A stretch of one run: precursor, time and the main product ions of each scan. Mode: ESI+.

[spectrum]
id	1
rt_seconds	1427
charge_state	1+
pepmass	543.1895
169.0995 <9%>
339.9738 <9%>
487.3017 <9%>
524.4385 <6%>
525.5612 <26%>
526.1812 <100%>

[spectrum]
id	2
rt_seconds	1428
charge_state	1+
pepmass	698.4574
119.0846 <12%>
121.9116 <6%>
157.8160 <7%>
182.0375 <6%>
184.0719 <45%>
210.9102 <6%>
211.9002 <6%>
252.2677 <21%>
264.2669 <100%>
266.2831 <15%>
266.9034 <7%>
270.2775 <8%>
283.1298 <7%>
311.2894 <12%>
312.2885 <8%>
324.9923 <8%>
329.8823 <6%>
335.0876 <7%>
361.9526 <6%>
378.4201 <6%>
411.4883 <7%>
625.9957 <6%>
666.1206 <8%>

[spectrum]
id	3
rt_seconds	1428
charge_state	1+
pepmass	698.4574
284.3416 <5%>
518.5134 <26%>
536.4999 <14%>
564.4658 <5%>
569.3357 <6%>
600.5131 <6%>
607.4755 <10%>
625.3375 <100%>
638.5251 <5%>
663.4514 <11%>
668.4474 <5%>
680.5772 <19%>
681.4500 <59%>

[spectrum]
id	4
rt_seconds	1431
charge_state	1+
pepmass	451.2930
296.3202 <6%>
315.2271 <11%>
345.2381 <4%>
351.2034 <97%>
381.2143 <25%>
397.3055 <4%>
413.2990 <6%>
415.3150 <100%>
421.2815 <11%>
433.2809 <7%>

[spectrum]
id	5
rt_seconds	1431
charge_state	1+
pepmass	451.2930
351.1986 <64%>
352.2096 <5%>
369.2172 <8%>
381.1958 <40%>
394.2589 <9%>
395.2412 <19%>
413.2443 <10%>
414.4195 <5%>
415.3134 <100%>
416.3361 <6%>
421.2819 <10%>
433.3059 <25%>

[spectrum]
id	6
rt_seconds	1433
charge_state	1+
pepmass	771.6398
173.1459 <7%>
184.0286 <38%>
209.0913 <6%>
228.1811 <17%>
244.0722 <25%>
313.2602 <8%>
340.1036 <8%>
364.3093 <9%>
386.2049 <6%>
407.2217 <6%>
408.2359 <14%>
431.1104 <38%>
432.3281 <35%>
433.1873 <24%>
442.3311 <8%>
459.3544 <28%>
460.2963 <28%>
461.3434 <26%>
568.4624 <6%>
577.6353 <11%>
586.5251 <19%>
587.4704 <7%>
589.4993 <6%>
599.6197 <18%>
630.6375 <43%>
637.3970 <12%>
652.3473 <8%>
673.6242 <26%>
684.5834 <6%>
685.3168 <6%>
712.6975 <7%>
715.3025 <16%>
735.4833 <30%>
736.5170 <19%>
753.5328 <100%>
754.5785 <82%>

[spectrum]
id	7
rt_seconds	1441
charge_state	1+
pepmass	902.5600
357.2727 <5%>
413.3106 <6%>
467.2678 <6%>
510.4319 <6%>
547.4350 <5%>
585.4498 <6%>
601.7016 <5%>
603.4393 <6%>
623.5262 <5%>
642.7474 <15%>
646.5603 <9%>
660.5042 <6%>
703.5641 <8%>
717.6298 <5%>
776.6124 <5%>
780.9789 <7%>
815.5587 <6%>
832.6982 <6%>
840.7181 <5%>
842.5151 <6%>
846.5994 <7%>
849.0149 <5%>
858.6502 <7%>
866.8289 <12%>
868.6346 <7%>
872.5106 <7%>
884.7985 <100%>
885.7214 <38%>

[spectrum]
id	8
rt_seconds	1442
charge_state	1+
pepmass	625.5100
141.0050 <6%>
171.0555 <4%>
237.0794 <5%>
239.1463 <5%>
281.1002 <27%>
282.1031 <8%>
293.1725 <4%>
313.2394 <19%>
314.2469 <23%>
315.2443 <7%>
332.2908 <4%>
337.1631 <100%>
338.1678 <32%>
339.2478 <12%>
341.2504 <9%>
368.2410 <6%>
607.4305 <4%>

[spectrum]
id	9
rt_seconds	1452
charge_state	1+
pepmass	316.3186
106.0520 <14%>
260.1988 <6%>
270.2064 <50%>
296.3245 <6%>
297.2718 <100%>
298.2672 <79%>

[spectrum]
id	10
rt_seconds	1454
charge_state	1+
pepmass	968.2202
339.9578 <7%>
594.1908 <40%>
595.1859 <100%>
612.1942 <5%>
613.1896 <13%>
952.1454 <11%>

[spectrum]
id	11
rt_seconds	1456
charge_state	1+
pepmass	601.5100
269.1758 <5%>
270.1866 <8%>
271.1798 <4%>
313.2506 <56%>
314.2380 <100%>
315.2399 <55%>
601.5016 <6%>

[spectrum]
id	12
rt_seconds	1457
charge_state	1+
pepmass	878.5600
184.0325 <16%>
287.0049 <15%>
571.4448 <5%>
575.5294 <10%>
577.5821 <5%>
579.5480 <7%>
593.5370 <5%>
594.4063 <19%>
599.4668 <21%>
600.8318 <6%>
605.2198 <8%>
617.5026 <7%>
618.5767 <14%>
619.5778 <6%>
621.5391 <12%>
640.4730 <7%>
641.5930 <7%>
650.4713 <7%>
657.5462 <6%>
675.4788 <6%>
692.6782 <5%>
693.5026 <20%>
712.4764 <11%>
749.4937 <19%>
787.6217 <5%>
805.2527 <8%>
818.5737 <11%>
822.4711 <8%>
826.5453 <5%>
832.4226 <9%>
842.6569 <11%>
843.6043 <11%>
844.5417 <22%>
860.5414 <100%>
861.6046 <36%>
869.9351 <7%>

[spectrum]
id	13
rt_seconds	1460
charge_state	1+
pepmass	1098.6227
289.1313 <13%>
549.3130 <35%>
573.3326 <9%>
777.4852 <5%>
793.4135 <8%>
833.4669 <100%>
857.4659 <36%>
909.4323 <7%>
965.5493 <5%>
983.5416 <9%>
1081.6469 <9%>

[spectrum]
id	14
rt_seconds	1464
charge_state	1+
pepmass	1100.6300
289.1274 <12%>
290.1288 <10%>
549.3331 <14%>
550.3510 <24%>
551.3085 <15%>
574.3776 <6%>
575.3223 <5%>
795.5091 <9%>
833.4774 <10%>
834.4948 <57%>
835.5001 <100%>
858.5011 <18%>
859.5723 <34%>
911.5682 <10%>
967.6617 <5%>
985.4972 <16%>
1082.8289 <6%>
1083.6237 <13%>

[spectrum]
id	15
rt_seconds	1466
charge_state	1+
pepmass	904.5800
286.9084 <77%>
287.9184 <17%>
518.1831 <5%>
599.6683 <11%>
620.5096 <8%>
622.5330 <6%>
625.8536 <6%>
626.4654 <8%>
629.4269 <5%>
635.7314 <5%>
640.5210 <8%>
644.5109 <18%>
646.4817 <15%>
648.4462 <9%>
649.5489 <4%>
679.5978 <5%>
686.5440 <9%>
692.5645 <6%>
701.5805 <7%>
705.6166 <7%>
740.5904 <4%>
745.9722 <4%>
763.5847 <4%>
774.0399 <6%>
832.5330 <5%>
845.5601 <6%>
860.5734 <6%>
862.3664 <5%>
866.7482 <6%>
868.6405 <12%>
875.5698 <10%>
876.6648 <5%>
886.5845 <100%>
887.5913 <52%>

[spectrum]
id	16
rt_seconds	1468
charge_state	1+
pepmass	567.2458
211.1386 <18%>
321.9926 <20%>
550.1737 <100%>

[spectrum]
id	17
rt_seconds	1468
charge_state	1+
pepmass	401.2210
345.1261 <100%>
383.2985 <7%>
401.2235 <50%>

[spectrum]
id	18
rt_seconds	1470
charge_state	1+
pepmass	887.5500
184.0719 <100%>
185.0759 <6%>
233.1512 <6%>
313.2507 <4%>
313.2707 <6%>
335.1277 <4%>
343.2621 <4%>
369.2755 <10%>
370.2793 <11%>
371.2811 <9%>
626.5219 <7%>
627.5232 <18%>

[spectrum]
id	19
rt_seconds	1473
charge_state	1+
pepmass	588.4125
132.0615 <100%>
341.3177 <4%>
392.3690 <9%>
532.3051 <9%>
553.3309 <6%>
570.4206 <20%>
571.3659 <37%>

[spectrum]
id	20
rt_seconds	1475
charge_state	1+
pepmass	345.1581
283.2590 <4%>
288.2668 <20%>
289.1112 <35%>
298.2589 <100%>
299.2604 <54%>
326.2664 <5%>
327.2368 <8%>

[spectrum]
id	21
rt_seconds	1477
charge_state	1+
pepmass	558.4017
102.1270 <100%>
270.2769 <12%>

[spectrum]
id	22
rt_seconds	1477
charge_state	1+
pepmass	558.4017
242.2988 <4%>
243.2595 <6%>
270.2620 <23%>
271.2885 <14%>
272.3234 <7%>
283.2508 <6%>
288.3184 <16%>
297.2075 <5%>
298.1577 <17%>
299.1911 <19%>
316.2598 <7%>
332.3061 <7%>
348.2663 <6%>
370.4211 <9%>
417.2440 <28%>
457.3347 <4%>
469.2657 <29%>
484.3864 <10%>
485.4158 <22%>
498.4582 <8%>
501.4042 <5%>
502.3007 <46%>
512.3456 <12%>
520.3427 <12%>
522.3387 <42%>
523.3906 <11%>
540.4160 <100%>
541.3939 <31%>
549.6100 <28%>

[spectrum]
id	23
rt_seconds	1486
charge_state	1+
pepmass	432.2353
171.1780 <5%>
172.1772 <6%>
270.2450 <6%>
271.3118 <8%>
298.2282 <8%>
299.2493 <17%>
311.2616 <63%>
312.2317 <6%>
320.9395 <9%>
322.8848 <9%>
343.0930 <5%>
344.0489 <10%>
361.2229 <8%>
362.2930 <5%>
375.3561 <11%>
376.2818 <17%>
385.3522 <5%>
386.2973 <7%>
396.2857 <9%>
397.2838 <7%>
413.3406 <12%>
414.2745 <54%>
415.2437 <100%>

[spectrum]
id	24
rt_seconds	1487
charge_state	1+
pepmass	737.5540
184.0717 <25%>
210.9881 <17%>
245.1830 <14%>
263.2495 <34%>
265.2153 <18%>
301.2448 <24%>
303.2557 <11%>
319.1991 <22%>
333.2487 <12%>
350.3299 <13%>
397.2889 <9%>
401.2901 <9%>
419.3413 <10%>
453.2481 <16%>
455.2336 <19%>
471.0074 <16%>
473.3369 <14%>
474.6793 <11%>
475.3610 <81%>
527.4893 <11%>
550.5891 <18%>
551.4570 <16%>
552.5225 <41%>
565.7235 <18%>
583.5444 <19%>
601.5604 <72%>
639.5060 <29%>
643.5523 <10%>
663.5416 <11%>
681.4317 <22%>
702.4713 <9%>
707.4066 <14%>
719.4955 <100%>
720.4296 <66%>
728.4496 <12%>
729.2640 <17%>

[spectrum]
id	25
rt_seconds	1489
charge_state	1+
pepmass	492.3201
210.1411 <8%>
270.2559 <14%>
338.3238 <10%>
435.2448 <5%>
436.2518 <32%>
473.5371 <5%>
474.3635 <63%>
475.3243 <100%>

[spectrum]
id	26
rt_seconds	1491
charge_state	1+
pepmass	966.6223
259.1180 <24%>
489.2929 <14%>
527.3015 <22%>
545.2887 <36%>
581.4333 <5%>
583.3793 <11%>
597.3039 <5%>
601.3145 <5%>
615.3673 <6%>
637.4965 <16%>
639.4113 <31%>
691.3076 <7%>
707.4547 <11%>
725.4482 <21%>
729.5206 <4%>
747.4262 <19%>
763.4341 <38%>
781.4168 <57%>
785.4959 <45%>
801.5172 <9%>
803.4350 <59%>
819.5781 <81%>
837.4426 <63%>
841.5730 <100%>
859.5313 <55%>
875.6194 <32%>
892.9159 <5%>
893.5590 <12%>
897.7033 <99%>
903.6037 <12%>
915.5630 <29%>
929.4963 <5%>
930.4639 <5%>
931.6262 <76%>
948.6390 <13%>
949.5882 <9%>

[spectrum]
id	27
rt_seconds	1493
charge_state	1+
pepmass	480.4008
195.0596 <1%>
226.1956 <5%>
233.1536 <1%>
234.1499 <1%>
259.1222 <1%>
260.1012 <1%>
270.2456 <2%>
281.2026 <1%>
288.2553 <1%>
297.1086 <2%>
298.1352 <2%>
326.3187 <2%>
339.2572 <1%>
424.2299 <2%>
461.4326 <1%>
462.3280 <10%>
463.3814 <12%>
480.4071 <100%>

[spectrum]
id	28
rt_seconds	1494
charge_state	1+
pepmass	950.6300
341.3889 <6%>
417.3804 <8%>
419.2366 <5%>
475.3718 <7%>
476.4733 <14%>
623.3267 <4%>
668.5579 <5%>
681.6791 <5%>
689.5848 <6%>
690.5613 <20%>
765.4482 <13%>
803.5355 <6%>
807.5076 <7%>
821.4702 <23%>
859.5290 <8%>
877.4640 <5%>
889.8699 <8%>
890.6357 <18%>
894.5149 <5%>
897.7560 <6%>
904.8132 <6%>
914.3784 <5%>
915.5292 <20%>
932.5458 <35%>
933.7705 <100%>
950.6286 <31%>

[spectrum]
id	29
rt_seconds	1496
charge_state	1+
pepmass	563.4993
121.0274 <2%>
123.0512 <2%>
135.0369 <3%>
137.0425 <2%>
149.0618 <2%>
151.0775 <2%>
163.0926 <1%>
165.0990 <1%>
221.1661 <1%>
225.1611 <2%>
233.1801 <5%>
237.1598 <3%>
239.1675 <14%>
247.2594 <1%>
251.1853 <25%>
253.1862 <2%>
265.2136 <6%>
307.2258 <4%>
313.2700 <3%>
321.2214 <1%>
339.2830 <2%>
419.2128 <2%>
475.2228 <2%>
489.4515 <7%>
507.2927 <6%>
517.3178 <1%>
527.3349 <2%>
545.3971 <8%>
546.5010 <2%>
563.4945 <100%>

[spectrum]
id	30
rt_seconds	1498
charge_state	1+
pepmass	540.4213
195.0464 <7%>
242.1752 <13%>
254.2074 <5%>
270.2401 <40%>
271.2251 <9%>
281.1268 <19%>
288.2404 <41%>
289.2538 <4%>
316.2882 <7%>
344.2566 <20%>
345.2336 <48%>
358.1836 <13%>
484.3481 <12%>
496.4180 <6%>
521.5977 <6%>
522.4292 <100%>
523.4030 <27%>

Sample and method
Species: Homo sapiens
MS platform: LTQ Orbitrap Velos
Study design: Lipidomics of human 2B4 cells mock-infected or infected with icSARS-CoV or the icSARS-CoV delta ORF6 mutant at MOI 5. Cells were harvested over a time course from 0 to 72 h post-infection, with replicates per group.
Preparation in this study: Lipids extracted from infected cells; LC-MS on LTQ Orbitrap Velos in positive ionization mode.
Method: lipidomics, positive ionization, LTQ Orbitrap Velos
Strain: 2B4
Treatment: icSARS-CoV delta ORF6 mutant infection
Dose: MOI 5
Time: 24 h post-infection
Material: cells
Project: Lipidomics charactarization of SARS infected 2B4 cells positive ionization
